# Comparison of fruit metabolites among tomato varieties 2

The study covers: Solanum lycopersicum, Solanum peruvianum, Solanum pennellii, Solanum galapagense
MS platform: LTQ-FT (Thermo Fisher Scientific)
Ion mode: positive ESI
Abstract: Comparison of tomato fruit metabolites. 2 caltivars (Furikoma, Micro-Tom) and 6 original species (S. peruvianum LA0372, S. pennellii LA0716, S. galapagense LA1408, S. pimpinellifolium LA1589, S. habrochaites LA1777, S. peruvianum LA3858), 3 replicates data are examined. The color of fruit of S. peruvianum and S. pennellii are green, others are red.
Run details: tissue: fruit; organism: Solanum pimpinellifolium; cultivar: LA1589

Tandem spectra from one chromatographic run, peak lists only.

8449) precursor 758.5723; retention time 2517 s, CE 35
HIGH (> 30 %):
496.3447 / 502.5015 / 740.2945
MID (10–30 %):
455.3887 / 478.4578 / 724.1940
LOW (≤ 10 %):
398.1104 / 575.7780 / 580.9096 / 658.3548 / 667.8223 / 722.9698 / 741.2756

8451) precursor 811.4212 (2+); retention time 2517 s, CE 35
HIGH (> 30 %):
680.5385 / 736.7849 / 737.4846
MID (10–30 %):
666.4039 / 679.7867 / 723.0885 / 788.6639 / 793.6893 / 1165.4924
LOW (≤ 10 %):
308.2429 / 439.1840 / 671.6293 / 681.5800 / 722.3877 / 727.9393 / 728.8009 / 780.2612 / 802.1789 / 994.3486 / 995.3953 / 1065.4763 / 1066.5132 / 1067.5264 / 1164.4911 / 1166.4832 / 1221.6761 / 1222.6560 / 1223.6528

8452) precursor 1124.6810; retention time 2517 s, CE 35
HIGH (> 30 %):
1065.6191 / 1066.6030
MID (10–30 %):
1105.6865 / 1106.6438
LOW (≤ 10 %):
864.5505 / 994.5286 / 995.6458 / 1038.5836 / 1067.5660 / 1096.6469

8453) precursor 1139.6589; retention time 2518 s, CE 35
HIGH (> 30 %):
1081.5267 / 1121.5449
LOW (≤ 10 %):
1010.5171 / 1053.5013 / 1082.4579 / 1111.5439

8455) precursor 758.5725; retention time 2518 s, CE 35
HIGH (> 30 %):
478.4317 / 496.3026 / 502.3086 / 724.4955 / 740.3779
MID (10–30 %):
514.7355 / 561.4285 / 573.3783 / 589.6779 / 617.5676 / 627.7341 / 698.4601 / 736.3304
LOW (≤ 10 %):
343.0255 / 563.9769 / 575.5670 / 722.6058

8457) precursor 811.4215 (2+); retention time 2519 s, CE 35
HIGH (> 30 %):
680.2580 / 736.9343
MID (10–30 %):
666.4677 / 680.9730 / 722.9399 / 788.3234 / 1165.5120
LOW (≤ 10 %):
308.1768 / 538.1151 / 728.1096 / 737.9064 / 788.9247 / 793.2499 / 793.8604 / 794.4959 / 802.0994 / 994.3821 / 995.4195 / 1065.4386 / 1066.4683 / 1164.4690 / 1166.5193 / 1221.4824 / 1222.5732

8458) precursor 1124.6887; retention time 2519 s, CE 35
HIGH (> 30 %):
1066.5898
MID (10–30 %):
1065.7488 / 1106.6440
LOW (≤ 10 %):
864.5256 / 995.5881 / 1038.6477 / 1062.6152 / 1067.5339 / 1096.6249 / 1105.8923

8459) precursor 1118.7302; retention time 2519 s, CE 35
HIGH (> 30 %):
610.0929 / 673.6859 / 689.8700 / 1100.5474
MID (10–30 %):
663.3595 / 910.5815

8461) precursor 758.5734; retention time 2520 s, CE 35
HIGH (> 30 %):
496.4740 / 502.3636 / 740.2441
MID (10–30 %):
478.1363 / 575.3160 / 724.3700 / 738.1566
LOW (≤ 10 %):
419.5110 / 480.7064 / 520.4431 / 641.2425 / 686.9289

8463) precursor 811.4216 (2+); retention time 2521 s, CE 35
HIGH (> 30 %):
680.3586 / 737.0653
MID (10–30 %):
722.9606 / 736.4142 / 788.5167 / 1165.5833
LOW (≤ 10 %):
308.2574 / 666.4078 / 667.0167 / 681.3823 / 727.7751 / 728.4385 / 737.9283 / 793.5696 / 794.4774 / 801.8860 / 994.4761 / 995.5014 / 1065.5028 / 1066.4658 / 1164.5582 / 1166.5757 / 1221.4760 / 1222.5312 / 1223.6591

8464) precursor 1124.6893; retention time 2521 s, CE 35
HIGH (> 30 %):
1066.6520
MID (10–30 %):
1065.8378 / 1106.6268
LOW (≤ 10 %):
864.4860 / 994.8362 / 995.6232 / 1038.6458 / 1096.6738 / 1105.8862

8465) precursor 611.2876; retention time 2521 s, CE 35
HIGH (> 30 %):
398.2888 / 399.2659 / 449.2513 / 450.2124 / 579.2696
MID (10–30 %):
397.2340 / 438.2407 / 448.2028
LOW (≤ 10 %):
174.1090 / 195.1338 / 196.1216 / 197.0624 / 224.1343 / 236.0841 / 237.0813 / 365.2512 / 366.1720 / 367.2935 / 368.3213 / 369.2476 / 370.2607 / 435.4056 / 436.3198 / 437.4098 / 562.3203 / 578.5416 / 593.1859 / 594.2663

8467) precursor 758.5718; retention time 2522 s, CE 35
HIGH (> 30 %):
496.4062 / 502.4375 / 740.3677
MID (10–30 %):
478.5867 / 575.5214 / 724.3318
LOW (≤ 10 %):
273.0887 / 503.1489 / 561.4603 / 617.2946 / 659.9899 / 668.0958 / 690.6261

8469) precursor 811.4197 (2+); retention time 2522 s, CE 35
HIGH (> 30 %):
680.6443 / 737.0424
MID (10–30 %):
666.1382 / 680.0023 / 722.9821 / 736.4306 / 788.5301 / 1165.5516
LOW (≤ 10 %):
456.3353 / 666.9169 / 727.8025 / 728.4317 / 737.9377 / 793.7274 / 802.2211 / 994.3605 / 995.4395 / 1065.4473 / 1066.5369 / 1067.5034 / 1164.6646 / 1166.6133 / 1221.4175 / 1222.4563 / 1223.5476

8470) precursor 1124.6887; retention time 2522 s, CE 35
HIGH (> 30 %):
1066.6329
MID (10–30 %):
1065.8273 / 1106.5170
LOW (≤ 10 %):
995.5754 / 1038.6179 / 1062.6758 / 1067.5342 / 1096.7306

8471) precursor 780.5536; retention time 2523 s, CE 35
HIGH (> 30 %):
617.4684 / 618.5327 / 630.4793 / 676.5689 / 697.4619 / 721.3355 / 762.2899
MID (10–30 %):
492.2747 / 500.4093 / 520.5697 / 597.4745 / 651.7124 / 662.1231 / 712.2162 / 730.4620 / 748.3224
LOW (≤ 10 %):
367.3348 / 392.3057 / 519.8440 / 586.4603 / 589.3877 / 600.5013 / 616.3470 / 675.9592 / 679.2693 / 682.7189 / 692.3088 / 744.5707

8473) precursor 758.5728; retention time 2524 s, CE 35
HIGH (> 30 %):
478.5036 / 496.3683 / 502.2637 / 740.1952
MID (10–30 %):
354.1548 / 724.3201
LOW (≤ 10 %):
281.2827 / 283.3340 / 498.6674 / 561.4739 / 575.4290 / 617.5996 / 670.4575 / 678.6046 / 695.5685

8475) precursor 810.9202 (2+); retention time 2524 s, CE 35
HIGH (> 30 %):
680.0200 / 736.5398
MID (10–30 %):
666.0500 / 722.6086 / 737.4066 / 788.0903 / 1164.5160
LOW (≤ 10 %):
308.0833 / 609.2117 / 671.1042 / 680.9850 / 727.4873 / 728.2241 / 788.8911 / 793.2189 / 794.1033 / 994.3762 / 1065.4677 / 1066.5007 / 1165.4993 / 1166.6049 / 1221.5153 / 1222.6010

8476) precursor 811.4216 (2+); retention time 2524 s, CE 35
HIGH (> 30 %):
680.2377 / 736.7596 / 737.5742
MID (10–30 %):
666.2078 / 788.3751 / 793.6276 / 1165.5585
LOW (≤ 10 %):
308.2875 / 538.3779 / 667.0340 / 680.8670 / 681.4960 / 722.7921 / 723.5261 / 728.1805 / 789.0512 / 802.1644 / 994.4360 / 995.5933 / 1065.4584 / 1066.4844 / 1164.5875 / 1166.5518 / 1221.6086 / 1222.5549 / 1223.6416

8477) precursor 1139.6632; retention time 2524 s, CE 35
HIGH (> 30 %):
1081.5538 / 1121.5918
LOW (≤ 10 %):
1010.5175 / 1053.5607 / 1082.6121 / 1111.5527

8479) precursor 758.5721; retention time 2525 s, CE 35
HIGH (> 30 %):
285.0856 / 478.2814 / 740.3008
MID (10–30 %):
496.2079 / 502.2368 / 520.0911 / 575.3518 / 601.3070 / 617.8007 / 629.0761
LOW (≤ 10 %):
534.4614 / 599.4724 / 699.4150 / 722.6089 / 723.9422 / 735.0217 / 744.0751

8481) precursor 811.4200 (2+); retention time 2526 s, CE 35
HIGH (> 30 %):
680.5263 / 736.8915
MID (10–30 %):
666.1834 / 679.9203 / 788.5209 / 793.5021 / 1165.5388
LOW (≤ 10 %):
308.0740 / 666.9109 / 681.4628 / 722.7486 / 723.3746 / 728.0563 / 737.9109 / 802.0401 / 994.5235 / 995.5152 / 1065.4043 / 1066.4459 / 1164.5334 / 1166.5764 / 1221.7031 / 1222.5796 / 1223.5770

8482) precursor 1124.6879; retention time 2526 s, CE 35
HIGH (> 30 %):
1066.6130
MID (10–30 %):
1065.7476 / 1106.6394
LOW (≤ 10 %):
864.4629 / 994.8198 / 995.7021 / 1038.6619 / 1067.6580 / 1096.6285 / 1105.8927

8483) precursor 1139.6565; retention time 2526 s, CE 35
HIGH (> 30 %):
1081.5583 / 1121.5874
LOW (≤ 10 %):
1010.5403 / 1053.6040 / 1082.6206 / 1111.5908

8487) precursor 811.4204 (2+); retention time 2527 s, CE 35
HIGH (> 30 %):
680.5247 / 736.7677 / 737.5859
MID (10–30 %):
666.5601 / 722.8764 / 788.4748 / 1066.4495 / 1165.5005
LOW (≤ 10 %):
308.2006 / 439.0309 / 665.9351 / 679.8356 / 681.4420 / 723.6094 / 728.1928 / 729.1148 / 793.2059 / 794.1724 / 802.2009 / 994.5044 / 995.3301 / 1065.4087 / 1067.5415 / 1164.4783 / 1166.5366 / 1221.5925 / 1222.6016

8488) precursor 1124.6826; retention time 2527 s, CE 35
HIGH (> 30 %):
1066.6311
MID (10–30 %):
1065.8851 / 1106.5709
LOW (≤ 10 %):
995.5852 / 1038.6393 / 1067.5286 / 1096.6360

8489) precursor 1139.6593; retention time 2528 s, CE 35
HIGH (> 30 %):
1081.5520 / 1121.5356
LOW (≤ 10 %):
1010.5166 / 1082.5918 / 1111.5098

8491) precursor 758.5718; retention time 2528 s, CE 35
HIGH (> 30 %):
496.3434 / 502.3415 / 520.6548 / 629.7523
MID (10–30 %):
425.2606 / 617.5853 / 723.4304 / 724.3680 / 739.9132 / 740.5571
LOW (≤ 10 %):
637.5378

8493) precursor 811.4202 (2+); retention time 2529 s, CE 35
HIGH (> 30 %):
680.2609 / 736.8054
MID (10–30 %):
666.5027 / 680.9927 / 722.9544 / 737.5395 / 788.5385 / 793.6796 / 1165.4993
LOW (≤ 10 %):
308.0854 / 439.1357 / 456.2714 / 665.6884 / 727.7493 / 728.3539 / 780.0873 / 794.5987 / 802.2928 / 994.4422 / 995.5225 / 1065.5220 / 1066.5510 / 1164.4734 / 1166.4991 / 1221.4978 / 1222.4636 / 1223.4509 / 1359.5071

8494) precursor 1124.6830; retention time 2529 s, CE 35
HIGH (> 30 %):
1065.5721 / 1066.5760
MID (10–30 %):
1106.6313
LOW (≤ 10 %):
994.5383 / 995.6617 / 1038.6208 / 1067.6799 / 1096.6809 / 1105.8414

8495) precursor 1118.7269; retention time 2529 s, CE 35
HIGH (> 30 %):
666.3526 / 932.3263 / 953.7422 / 955.0968 / 956.4176 / 1089.0448
MID (10–30 %):
603.4336 / 610.2574 / 740.4334 / 954.4031 / 1012.1118 / 1044.5258
LOW (≤ 10 %):
623.3304

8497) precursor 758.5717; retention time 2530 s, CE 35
HIGH (> 30 %):
478.4376 / 496.3416 / 502.4478 / 740.3741
MID (10–30 %):
575.2661 / 617.2450 / 724.5923
LOW (≤ 10 %):
319.7103 / 355.2243 / 520.4927 / 576.5814 / 741.6101

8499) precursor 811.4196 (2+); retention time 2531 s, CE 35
HIGH (> 30 %):
680.6288 / 736.9055
MID (10–30 %):
666.4984 / 680.0201 / 723.0250 / 788.6838 / 1165.5338
LOW (≤ 10 %):
308.3253 / 665.8726 / 728.4783 / 737.8857 / 793.6043 / 794.6257 / 802.2735 / 995.5237 / 1065.4502 / 1066.4449 / 1164.5626 / 1166.5685 / 1221.6810 / 1222.6055 / 1223.7158

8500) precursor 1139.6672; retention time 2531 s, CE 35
HIGH (> 30 %):
1081.5166 / 1121.5663
LOW (≤ 10 %):
1010.4800 / 1053.5940

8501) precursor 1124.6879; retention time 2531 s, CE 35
HIGH (> 30 %):
1065.6150 / 1066.6128
MID (10–30 %):
1105.6222 / 1106.6246
LOW (≤ 10 %):
994.5814 / 995.6003 / 1037.6154 / 1038.6305 / 1067.6967 / 1095.6151 / 1096.6232

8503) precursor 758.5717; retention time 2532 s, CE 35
HIGH (> 30 %):
478.1726 / 495.8761 / 502.3882 / 575.3495
MID (10–30 %):
221.2617 / 617.0209 / 650.6954 / 654.4736 / 740.7292
LOW (≤ 10 %):
617.7731 / 712.5292

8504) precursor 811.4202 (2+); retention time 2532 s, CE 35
HIGH (> 30 %):
680.2941 / 736.7651
MID (10–30 %):
666.4705 / 681.0005 / 722.8430 / 737.4189 / 788.4047 / 1165.5634 / 1222.5774
LOW (≤ 10 %):
308.2654 / 456.3897 / 665.6982 / 723.5408 / 727.5866 / 728.4308 / 738.0814 / 789.0568 / 793.2487 / 794.0522 / 994.5688 / 995.5115 / 1065.4048 / 1066.4578 / 1067.5625 / 1164.4346 / 1166.5762 / 1221.5129 / 1223.5420

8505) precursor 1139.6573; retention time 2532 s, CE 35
HIGH (> 30 %):
1081.5879 / 1121.5576
LOW (≤ 10 %):
1010.4670 / 1053.5431 / 1082.5391 / 1111.6467

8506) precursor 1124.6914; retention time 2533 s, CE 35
HIGH (> 30 %):
1066.5946
MID (10–30 %):
1065.7587 / 1106.5271
LOW (≤ 10 %):
864.4758 / 995.5746 / 1038.6378 / 1067.6012 / 1096.6194

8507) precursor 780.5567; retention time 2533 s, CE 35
HIGH (> 30 %):
618.5886 / 630.3910 / 721.3933 / 730.2861
MID (10–30 %):
500.2433 / 502.3332 / 520.3518 / 527.2907 / 548.5475 / 553.1872 / 597.6132 / 639.4504 / 676.4762 / 697.2040 / 708.4035 / 762.4873
LOW (≤ 10 %):
507.2682 / 518.1633 / 528.3619 / 537.1791 / 541.4026 / 608.4194 / 637.5834 / 663.6328 / 710.4451 / 712.2122 / 737.6027 / 752.2796

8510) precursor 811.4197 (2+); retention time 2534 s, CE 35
HIGH (> 30 %):
680.4122 / 736.7709 / 737.4791
MID (10–30 %):
666.3759 / 722.9877 / 788.5121 / 1165.5125
LOW (≤ 10 %):
308.2068 / 671.6821 / 681.5198 / 728.1043 / 789.4926 / 793.5656 / 794.7162 / 802.1743 / 994.5661 / 995.4792 / 1065.4081 / 1066.5319 / 1164.4690 / 1166.5732 / 1221.6558 / 1222.5486 / 1223.4435

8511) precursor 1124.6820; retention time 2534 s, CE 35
HIGH (> 30 %):
1065.6377 / 1066.6057
MID (10–30 %):
1105.6699 / 1106.6511
LOW (≤ 10 %):
863.4507 / 864.5272 / 994.6168 / 995.7010 / 1037.6140 / 1038.6115 / 1095.6958 / 1096.6023

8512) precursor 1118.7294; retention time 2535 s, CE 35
HIGH (> 30 %):
1052.6377 / 1090.6716
MID (10–30 %):
380.0259 / 794.4382 / 945.7275 / 958.4586 / 989.3829 / 1016.1278 / 1100.4425
LOW (≤ 10 %):
527.0592 / 569.0581 / 931.1315 / 955.9873 / 983.6643

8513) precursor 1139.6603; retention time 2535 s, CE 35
HIGH (> 30 %):
1081.5127 / 1121.5483
LOW (≤ 10 %):
1010.4763 / 1053.5594 / 1082.6315 / 1111.5564

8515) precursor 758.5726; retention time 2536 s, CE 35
HIGH (> 30 %):
478.4866 / 496.0693 / 496.7356 / 502.3834 / 617.7528
MID (10–30 %):
498.3281 / 616.6146 / 705.4972 / 740.1792
LOW (≤ 10 %):
319.1744 / 575.4019 / 651.7145 / 668.9921

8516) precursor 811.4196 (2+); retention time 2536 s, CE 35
HIGH (> 30 %):
680.2153 / 736.4907 / 737.1207
MID (10–30 %):
666.4581 / 680.9792 / 722.8552 / 788.2872 / 793.5958 / 1164.6106 / 1165.5549 / 1222.4763
LOW (≤ 10 %):
308.3172 / 456.3168 / 665.8088 / 723.6155 / 727.8003 / 728.4236 / 789.0092 / 794.4209 / 802.0759 / 994.4057 / 995.5205 / 1065.4722 / 1066.5120 / 1166.6162 / 1221.4412 / 1223.5272

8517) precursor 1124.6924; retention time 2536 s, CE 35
HIGH (> 30 %):
1065.5708 / 1066.6132
MID (10–30 %):
1105.5815 / 1106.6062
LOW (≤ 10 %):
864.5027 / 994.6226 / 995.5769 / 1037.6212 / 1038.6736 / 1067.5260 / 1095.6260 / 1096.6484

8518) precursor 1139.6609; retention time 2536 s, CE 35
HIGH (> 30 %):
1081.5513 / 1121.5249
LOW (≤ 10 %):
1010.6837 / 1053.5562 / 1082.5222 / 1111.5933

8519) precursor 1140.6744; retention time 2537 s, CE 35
HIGH (> 30 %):
1082.5571 / 1122.6095
MID (10–30 %):
1081.5544 / 1121.8094
LOW (≤ 10 %):
1011.4926 / 1054.6150 / 1083.5630 / 1112.6560

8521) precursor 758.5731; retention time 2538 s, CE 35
HIGH (> 30 %):
496.4743 / 502.5649 / 736.7859 / 739.8703
MID (10–30 %):
309.9212 / 443.3417 / 446.4680 / 617.6214 / 696.1208
LOW (≤ 10 %):
269.1142 / 495.8607 / 503.4593 / 519.8406 / 605.0745 / 630.4570

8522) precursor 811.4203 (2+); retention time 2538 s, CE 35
HIGH (> 30 %):
680.6053 / 736.7477 / 737.4846
MID (10–30 %):
666.4019 / 679.9821 / 722.7913 / 788.5246 / 793.6724 / 1165.5332
LOW (≤ 10 %):
308.3185 / 439.3938 / 456.3250 / 681.6171 / 723.5500 / 728.2471 / 780.2557 / 789.4346 / 794.4761 / 802.3649 / 994.4083 / 995.4597 / 1065.6455 / 1066.5077 / 1067.5231 / 1164.5067 / 1166.6284 / 1221.5042 / 1222.5317
